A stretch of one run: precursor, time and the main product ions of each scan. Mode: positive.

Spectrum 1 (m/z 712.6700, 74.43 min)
439.448/0.06
467.547/0.06
495.564/0.07
676.603/0.06
694.002/0.24
694.928/0.48
695.794/1.00

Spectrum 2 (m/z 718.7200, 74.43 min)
717.344/0.01
717.456/0.01
717.709/0.50
718.250/0.01
718.306/0.01
718.373/0.01
718.456/0.01
718.720/1.00
718.917/0.01
718.975/0.01
719.034/0.01
719.090/0.01
719.149/0.01

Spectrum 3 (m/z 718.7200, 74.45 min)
699.925/0.13
700.868/0.43
701.801/1.00

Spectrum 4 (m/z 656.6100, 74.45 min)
655.463/0.01
655.603/0.30
656.329/0.01
656.373/0.01
656.422/0.01
656.483/0.01
656.612/1.00
656.834/0.01
656.881/0.01
656.937/0.01

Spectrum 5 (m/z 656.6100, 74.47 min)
383.398/0.13
439.517/0.24
572.741/0.09
586.807/0.08
600.769/0.13
614.792/0.09
638.034/0.10
638.812/0.67
639.740/1.00

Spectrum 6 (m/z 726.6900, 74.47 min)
725.280/0.01
725.456/0.01
725.681/0.45
726.255/0.01
726.317/0.01
726.370/0.01
726.441/0.01
726.490/0.01
726.691/1.00
726.919/0.01
726.962/0.01
727.026/0.01
727.083/0.01
727.139/0.01

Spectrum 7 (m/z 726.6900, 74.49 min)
453.419/0.04
589.751/0.03
603.746/0.03
666.535/0.03
670.838/0.03
690.996/0.04
691.870/0.04
707.944/0.19
708.984/0.48
709.848/1.00

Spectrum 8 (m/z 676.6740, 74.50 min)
675.381/0.01
675.663/0.46
676.391/0.01
676.442/0.01
676.674/1.00
676.870/0.01
676.920/0.01
676.977/0.01
677.027/0.01
677.080/0.01

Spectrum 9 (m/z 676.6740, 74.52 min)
658.005/0.11
658.851/0.46
659.847/1.00

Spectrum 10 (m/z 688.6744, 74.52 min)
687.663/0.43
688.159/0.01
688.212/0.01
688.377/0.01
688.431/0.01
688.674/1.00
688.870/0.01
688.925/0.01
688.977/0.01
689.034/0.01
689.087/0.01

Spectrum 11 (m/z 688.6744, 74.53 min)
669.993/0.10
670.861/0.32
671.787/1.00

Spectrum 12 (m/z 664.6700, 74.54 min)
352.394/0.02
496.267/0.01
552.334/0.01
646.725/0.01
664.667/1.00

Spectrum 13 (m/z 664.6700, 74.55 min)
551.494/0.04
552.508/0.13
607.654/0.14
608.560/1.00
609.202/0.04
629.703/0.02
646.852/0.13
647.821/0.12

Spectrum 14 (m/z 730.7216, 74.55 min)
729.709/0.46
730.326/0.01
730.387/0.01
730.441/0.01
730.502/0.01
730.721/1.00
730.925/0.01
730.982/0.01
731.039/0.01
731.101/0.01
731.160/0.01
731.217/0.01

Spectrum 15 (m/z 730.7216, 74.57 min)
593.811/0.08
694.929/0.06
695.830/0.05
711.962/0.17
712.975/0.55
713.876/1.00

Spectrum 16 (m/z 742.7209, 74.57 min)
95.086/0.01
109.101/0.01
742.720/1.00

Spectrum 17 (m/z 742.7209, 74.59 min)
469.474/0.09
682.965/0.06
700.908/0.06
707.842/0.06
724.819/0.77
725.813/1.00

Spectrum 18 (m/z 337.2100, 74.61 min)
193.236/0.04
211.260/0.04
225.221/0.04
249.244/0.08
277.215/0.60
278.251/0.08
281.248/0.05
291.352/0.09
294.364/0.05
295.308/0.25
301.308/0.09
309.378/0.04
319.315/1.00
320.277/0.22

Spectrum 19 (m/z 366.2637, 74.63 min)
105.067/0.36
119.147/0.35
154.178/0.51
330.199/0.53
331.361/0.38
333.229/0.40
348.216/1.00

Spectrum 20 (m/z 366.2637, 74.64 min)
151.155/0.09
229.852/0.05
279.271/0.09
306.333/0.19
307.360/0.08
308.299/0.17
309.140/0.59
320.321/0.11
322.358/0.08
323.361/0.05
324.296/0.13
340.188/0.20
348.341/1.00
349.286/0.54

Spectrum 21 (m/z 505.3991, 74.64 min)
95.085/0.77
97.101/0.83
102.128/0.45
109.101/1.00
111.117/0.69
123.117/0.82
133.103/0.36
137.133/0.64
151.148/0.38
155.086/0.53
163.148/0.38
169.101/0.72
199.147/0.36
281.232/0.36

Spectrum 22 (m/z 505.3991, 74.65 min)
183.172/0.05
267.270/0.05
359.378/0.04
365.434/0.05
393.398/0.04
417.344/0.04
445.426/0.12
447.386/0.11
463.509/0.04
469.477/0.08
477.747/0.05
487.499/1.00
488.444/0.26
496.957/0.13

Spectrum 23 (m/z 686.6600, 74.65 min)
685.647/0.38
686.309/0.01
686.362/0.01
686.416/0.01
686.478/0.01
686.659/1.00
686.852/0.01
686.907/0.01
686.959/0.01
687.014/0.01
687.069/0.01

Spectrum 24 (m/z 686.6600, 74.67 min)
429.197/0.10
430.154/0.11
431.185/0.30
523.614/0.09
668.050/0.18
668.940/0.41
669.797/1.00

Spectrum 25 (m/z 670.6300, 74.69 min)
669.619/0.32
670.185/0.01
670.344/0.01
670.395/0.01
670.628/1.00
670.871/0.01
670.919/0.01

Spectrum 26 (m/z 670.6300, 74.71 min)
614.700/0.10
652.652/0.65
653.732/1.00

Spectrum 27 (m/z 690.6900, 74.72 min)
689.679/0.49
690.238/0.01
690.293/0.01
690.348/0.01
690.403/0.01
690.455/0.01
690.690/1.00
690.927/0.01
691.031/0.01

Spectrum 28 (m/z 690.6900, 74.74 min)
672.008/0.09
672.911/0.39
673.832/1.00

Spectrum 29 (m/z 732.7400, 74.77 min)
731.401/0.01
731.459/0.01
731.725/0.54
732.356/0.01
732.416/0.01
732.486/0.01
732.737/1.00
732.956/0.01
733.018/0.01
733.076/0.01
733.134/0.01

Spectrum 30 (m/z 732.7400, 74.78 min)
595.855/0.07
713.963/0.17
714.926/0.42
715.841/1.00

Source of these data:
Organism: Mus musculus; MERS coronavirus
Instrument: LTQ Orbitrap Velos
Treatment: icMERS-CoV MA1 infection, 5x10^4 pfu
Strain: C57BL/6J-hDPP4
Method: lipidomics LC-MS/MS positive mode, LTQ Orbitrap Velos, HSS T3
Dose: 5x10^4 pfu
Time: day 7
Material: lung
Title: Mouse lung lipidome response to an icMERS coronavirus MM001
Tags: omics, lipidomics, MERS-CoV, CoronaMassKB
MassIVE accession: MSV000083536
